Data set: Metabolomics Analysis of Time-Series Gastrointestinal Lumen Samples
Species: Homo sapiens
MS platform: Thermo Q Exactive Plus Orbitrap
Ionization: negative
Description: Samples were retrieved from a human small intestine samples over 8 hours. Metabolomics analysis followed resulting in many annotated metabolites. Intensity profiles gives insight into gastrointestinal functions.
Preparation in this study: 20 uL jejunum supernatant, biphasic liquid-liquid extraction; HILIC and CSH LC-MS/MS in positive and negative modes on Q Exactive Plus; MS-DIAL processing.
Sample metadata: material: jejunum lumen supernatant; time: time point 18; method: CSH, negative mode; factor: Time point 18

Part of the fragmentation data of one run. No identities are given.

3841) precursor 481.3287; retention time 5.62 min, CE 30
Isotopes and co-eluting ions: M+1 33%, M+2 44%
peak_mz = 199.411 391.236 87.688 222.632 185.321 111.647 112.398 72.900
Height = 100.0 85.4 49.3 45.5 42.7 41.6 40.8 39.0

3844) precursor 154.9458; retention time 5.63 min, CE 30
peak_mz = 154.946 72.992 78.907
Height = 100.0 1.6 0.7

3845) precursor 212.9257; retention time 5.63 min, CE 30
peak_mz = 149.115 147.099 142.003 93.052 92.049 136.042 157.015 141.000 156.011 137.045 148.112
Height = 100.0 44.8 21.3 19.4 13.7 12.8 11.2 10.1 8.6 8.0 5.8

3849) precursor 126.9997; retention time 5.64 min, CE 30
peak_mz = 95.916 80.825 77.767 114.589 120.322
Height = 100.0 86.6 81.6 79.8 78.8

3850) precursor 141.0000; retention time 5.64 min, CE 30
peak_mz = 119.060 102.087 94.010 81.968 98.032 73.101 106.980 125.974 71.916 125.134 128.885 111.861 71.091 131.149
Height = 100.0 99.6 95.2 95.1 92.4 92.1 90.1 90.1 88.7 87.1 86.6 86.2 85.8 79.6

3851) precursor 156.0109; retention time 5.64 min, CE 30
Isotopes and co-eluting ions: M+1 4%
peak_mz = 156.011 92.049 79.979 78.971
Height = 100.0 46.0 1.7 1.5

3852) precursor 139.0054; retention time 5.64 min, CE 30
peak_mz = 96.959 139.005 126.235 78.175
Height = 100.0 31.3 4.7 4.0

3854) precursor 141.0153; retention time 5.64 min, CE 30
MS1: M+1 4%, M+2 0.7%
peak_mz = 107.179
Height = 100.0

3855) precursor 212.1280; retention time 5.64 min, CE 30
peak_mz = 148.112 146.096 141.000 92.049 156.011 136.042 134.027
Height = 100.0 50.3 35.3 28.2 23.3 21.5 6.1

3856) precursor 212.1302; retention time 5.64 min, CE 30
peak_mz = 148.111 146.096 141.000 92.049 136.042 156.011 134.027
Height = 100.0 47.6 35.8 34.4 24.6 21.1 5.6

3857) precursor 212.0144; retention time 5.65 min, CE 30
peak_mz = 148.112 146.096 141.000 92.049 136.042 156.011 134.027
Height = 100.0 49.2 35.2 26.1 22.6 20.9 6.4

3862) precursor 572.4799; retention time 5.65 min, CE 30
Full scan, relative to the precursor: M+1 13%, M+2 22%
peak_mz = 105.647 92.803 301.297 107.820 182.299
Height = 100.0 99.8 92.0 88.5 87.4

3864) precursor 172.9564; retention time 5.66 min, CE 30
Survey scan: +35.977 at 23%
peak_mz = 154.946 172.956 76.968
Height = 100.0 19.8 2.2

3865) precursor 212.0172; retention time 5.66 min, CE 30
peak_mz = 148.112 146.096 141.000 92.049 136.042 156.011 134.026
Height = 100.0 46.3 36.2 30.1 25.4 20.6 5.9

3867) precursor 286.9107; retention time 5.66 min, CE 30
peak_mz = 232.924 214.913 116.499 90.549 154.946 83.756
Height = 100.0 7.6 2.2 2.1 2.1 2.0

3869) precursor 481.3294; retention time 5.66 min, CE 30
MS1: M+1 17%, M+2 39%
peak_mz = 391.234 343.641 76.389 184.652 78.129 398.285
Height = 100.0 65.1 60.4 60.3 60.1 56.8

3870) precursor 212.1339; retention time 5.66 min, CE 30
peak_mz = 148.112 146.096 141.000 92.049 136.042 156.011 212.136 134.027
Height = 100.0 48.6 34.9 31.6 22.0 20.4 7.9 5.2

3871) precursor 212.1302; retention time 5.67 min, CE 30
peak_mz = 148.112 146.096 141.000 92.049 156.011 136.042 134.027 212.134
Height = 100.0 49.4 36.0 34.9 24.0 23.1 7.0 5.9

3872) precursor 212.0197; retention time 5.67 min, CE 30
peak_mz = 148.112 146.096 141.000 92.049 136.042 156.011
Height = 100.0 45.6 32.3 29.7 25.7 24.2

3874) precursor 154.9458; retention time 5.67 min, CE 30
peak_mz = 154.946 72.991 134.923 124.857
Height = 100.0 3.1 0.8 0.7

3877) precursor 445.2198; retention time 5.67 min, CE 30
peak_mz = 331.267 313.257 385.827
Height = 100.0 48.4 21.3

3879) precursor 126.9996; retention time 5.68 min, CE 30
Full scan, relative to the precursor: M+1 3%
peak_mz = 124.746 96.016 108.783 79.391 114.048
Height = 100.0 91.4 91.3 90.5 84.8

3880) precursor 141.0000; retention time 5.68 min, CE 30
peak_mz = 107.564 81.301 100.698
Height = 100.0 98.7 84.0

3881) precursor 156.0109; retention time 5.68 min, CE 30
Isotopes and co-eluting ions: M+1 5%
peak_mz = 156.011 92.049 78.972 79.980
Height = 100.0 47.7 1.4 1.1

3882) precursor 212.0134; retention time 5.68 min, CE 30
peak_mz = 148.112 146.096 141.000 92.049 136.042 156.011 134.027
Height = 100.0 47.7 33.3 32.1 23.1 18.5 4.8

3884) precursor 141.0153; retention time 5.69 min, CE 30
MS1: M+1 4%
peak_mz = 136.395 70.073 118.990
Height = 100.0 95.7 89.6

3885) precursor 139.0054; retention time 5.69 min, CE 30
peak_mz = 96.958 139.005 83.998 131.328
Height = 100.0 38.1 6.0 4.9

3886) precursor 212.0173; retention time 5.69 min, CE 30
peak_mz = 148.111 146.096 141.000 92.049 136.042 156.011 134.027
Height = 100.0 50.0 34.0 28.7 23.0 20.6 6.2

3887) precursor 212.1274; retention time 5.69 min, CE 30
peak_mz = 148.112 146.096 92.049 141.000 136.042 156.011 134.027
Height = 100.0 49.7 30.0 28.7 25.4 22.0 7.9

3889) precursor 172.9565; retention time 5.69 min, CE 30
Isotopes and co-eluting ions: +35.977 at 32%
peak_mz = 154.946 172.956 76.968
Height = 100.0 19.9 2.0

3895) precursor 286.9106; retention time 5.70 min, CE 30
peak_mz = 232.923 214.913 201.193 144.130
Height = 100.0 6.7 6.6 2.2

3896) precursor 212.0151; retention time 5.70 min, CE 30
peak_mz = 148.112 146.096 141.000 92.049 156.011 136.042
Height = 100.0 46.9 32.4 28.5 23.8 23.2

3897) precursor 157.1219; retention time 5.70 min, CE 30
peak_mz = 157.122 113.925 98.938 93.052 75.007 113.096 89.023
Height = 100.0 61.2 19.1 10.1 5.0 4.9 3.1

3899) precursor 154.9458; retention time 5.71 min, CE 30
peak_mz = 154.946 72.991
Height = 100.0 1.9

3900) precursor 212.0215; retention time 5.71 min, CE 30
peak_mz = 148.112 146.096 141.000 92.049 136.042 156.011 134.027
Height = 100.0 48.5 33.5 32.6 21.8 21.3 5.2

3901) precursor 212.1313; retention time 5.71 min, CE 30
peak_mz = 148.112 146.096 92.049 141.000 136.042 156.011 197.061 134.027
Height = 100.0 48.6 35.1 32.5 25.3 20.2 7.1 5.2

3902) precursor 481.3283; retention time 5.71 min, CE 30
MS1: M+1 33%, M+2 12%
peak_mz = 391.230 289.887 218.759
Height = 100.0 99.5 74.8

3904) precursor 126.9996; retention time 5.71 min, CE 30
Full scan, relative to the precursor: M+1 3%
peak_mz = 93.096 118.908 83.302
Height = 100.0 86.1 85.2

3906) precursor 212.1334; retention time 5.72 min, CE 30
peak_mz = 148.112 146.096 92.049 141.000 136.042 156.011 134.027 212.135
Height = 100.0 46.3 34.9 33.0 24.6 21.5 6.7 5.5

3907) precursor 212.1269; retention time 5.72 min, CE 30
peak_mz = 148.112 146.096 92.049 141.000 136.042 156.011 134.027
Height = 100.0 45.0 31.6 30.0 24.0 23.2 6.0

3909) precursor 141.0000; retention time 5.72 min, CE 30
peak_mz = 72.809 95.155
Height = 100.0 85.8

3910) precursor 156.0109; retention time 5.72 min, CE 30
peak_mz = 156.011 92.049 78.972 79.980
Height = 100.0 48.0 1.8 1.7

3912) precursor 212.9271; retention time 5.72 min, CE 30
peak_mz = 149.115 147.100 142.003 93.052 92.049 141.000 136.042 157.014 148.111 137.045 156.011
Height = 100.0 42.4 17.0 16.5 15.1 14.2 13.7 11.9 8.1 8.1 7.5

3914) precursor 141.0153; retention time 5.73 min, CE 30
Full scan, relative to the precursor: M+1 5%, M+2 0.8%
peak_mz = 86.017 89.778 80.117
Height = 100.0 92.5 88.3

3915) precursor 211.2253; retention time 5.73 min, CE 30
peak_mz = 148.112 146.096 141.000 92.049 156.011 136.042 174.952 93.033 134.026 154.946
Height = 100.0 50.2 36.2 31.2 23.4 21.0 10.6 2.9 2.7 2.2

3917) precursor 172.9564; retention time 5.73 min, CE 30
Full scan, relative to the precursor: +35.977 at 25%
peak_mz = 154.946 172.956
Height = 100.0 20.2

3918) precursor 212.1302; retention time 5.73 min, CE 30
peak_mz = 148.112 146.096 141.000 92.049 136.042 156.011 134.026
Height = 100.0 51.5 40.2 35.8 23.8 23.1 5.1

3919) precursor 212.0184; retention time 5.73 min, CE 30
peak_mz = 148.111 146.096 141.000 92.049 136.042 156.011 134.026
Height = 100.0 50.3 34.3 33.0 22.3 21.7 4.9

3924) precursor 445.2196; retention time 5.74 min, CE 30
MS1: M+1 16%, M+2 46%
peak_mz = 331.266 201.095 313.257 169.198 135.942 133.035
Height = 100.0 69.0 48.5 22.7 20.2 19.9

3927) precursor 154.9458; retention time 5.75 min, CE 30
peak_mz = 154.946 72.992 71.094 85.028
Height = 100.0 1.6 0.9 0.8

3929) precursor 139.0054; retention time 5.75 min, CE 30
peak_mz = 96.958 139.005 78.368 97.069
Height = 100.0 25.0 3.5 3.4

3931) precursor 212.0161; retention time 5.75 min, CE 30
peak_mz = 148.112 146.096 141.000 92.049 156.011 136.042 134.026
Height = 100.0 53.0 34.0 31.9 23.1 22.1 5.6

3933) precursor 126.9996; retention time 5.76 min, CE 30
peak_mz = 117.439
Height = 100.0

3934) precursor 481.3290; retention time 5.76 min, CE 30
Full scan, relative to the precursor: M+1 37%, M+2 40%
peak_mz = 203.034 100.245 153.179 101.474 74.317
Height = 100.0 73.8 70.2 70.0 62.0

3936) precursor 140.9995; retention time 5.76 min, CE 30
peak_mz = 83.311 110.095
Height = 100.0 91.8

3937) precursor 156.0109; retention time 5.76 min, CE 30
peak_mz = 156.011 92.049 79.980 78.972
Height = 100.0 46.2 2.1 1.2

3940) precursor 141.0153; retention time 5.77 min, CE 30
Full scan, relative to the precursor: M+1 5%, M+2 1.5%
peak_mz = 80.541 78.937
Height = 100.0 96.6

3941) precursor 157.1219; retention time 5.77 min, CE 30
peak_mz = 157.122 113.925 98.938 75.007 96.974 93.052 113.096 89.023 90.887
Height = 100.0 59.3 12.2 10.3 5.0 4.5 2.9 2.9 2.3

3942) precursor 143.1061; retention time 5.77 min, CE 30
peak_mz = 143.106 72.771 116.695 87.853
Height = 100.0 26.6 26.4 23.1

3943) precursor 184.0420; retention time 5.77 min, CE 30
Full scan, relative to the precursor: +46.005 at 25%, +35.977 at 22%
peak_mz = 184.042 166.032 76.968 182.027 94.979 133.910 135.145 76.944
Height = 100.0 10.3 9.6 3.1 2.9 2.5 2.3 2.2

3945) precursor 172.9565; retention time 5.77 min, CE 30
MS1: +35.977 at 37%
peak_mz = 154.946 172.956
Height = 100.0 20.1

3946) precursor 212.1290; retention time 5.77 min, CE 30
peak_mz = 148.112 146.096 141.000 92.049 136.042 156.011 134.026
Height = 100.0 51.3 34.4 32.9 25.3 21.6 7.7

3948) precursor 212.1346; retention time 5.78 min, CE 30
peak_mz = 148.112 146.096 141.000 92.049 136.042 156.011 134.026
Height = 100.0 45.7 35.6 30.9 23.8 23.1 6.2

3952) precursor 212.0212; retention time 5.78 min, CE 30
peak_mz = 148.112 146.096 141.000 92.049 136.042 156.011 134.027
Height = 100.0 50.1 35.5 31.6 23.0 22.2 6.0

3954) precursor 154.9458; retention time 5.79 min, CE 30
peak_mz = 154.946 72.991 127.029 118.052
Height = 100.0 4.3 1.0 0.9

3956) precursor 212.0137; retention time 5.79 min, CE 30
peak_mz = 148.112 146.096 92.049 141.000 136.042 156.011 134.027
Height = 100.0 51.8 34.3 33.3 28.1 24.2 5.1

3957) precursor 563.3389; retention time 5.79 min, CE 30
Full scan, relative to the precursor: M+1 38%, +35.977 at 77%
peak_mz = 493.261 563.341
Height = 100.0 3.1

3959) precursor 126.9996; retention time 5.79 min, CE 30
peak_mz = 115.535 120.243 98.720
Height = 100.0 97.6 92.3

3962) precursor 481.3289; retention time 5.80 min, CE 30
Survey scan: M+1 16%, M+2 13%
peak_mz = 314.809 386.894 80.023 119.119 173.797 242.183
Height = 100.0 84.6 82.8 79.8 78.1 77.6

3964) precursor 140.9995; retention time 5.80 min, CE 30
peak_mz = 115.974 111.160 121.836 70.524 94.755 92.311 74.117
Height = 100.0 91.9 90.5 85.1 84.9 79.3 75.4

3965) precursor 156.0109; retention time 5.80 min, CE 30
peak_mz = 156.011 92.049 78.972 79.979
Height = 100.0 44.7 2.2 2.0

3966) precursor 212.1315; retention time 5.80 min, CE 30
peak_mz = 148.112 146.096 141.000 92.049 136.042 156.011 212.134 134.026
Height = 100.0 48.9 35.3 33.8 25.0 23.3 7.6 5.7

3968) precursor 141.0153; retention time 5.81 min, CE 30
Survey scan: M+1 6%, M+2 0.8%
peak_mz = 141.016 137.534 116.248 131.112 123.722 106.495
Height = 100.0 95.8 82.7 80.2 76.2 71.9

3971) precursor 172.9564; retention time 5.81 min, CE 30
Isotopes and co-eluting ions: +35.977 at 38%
peak_mz = 154.946 172.956
Height = 100.0 19.5
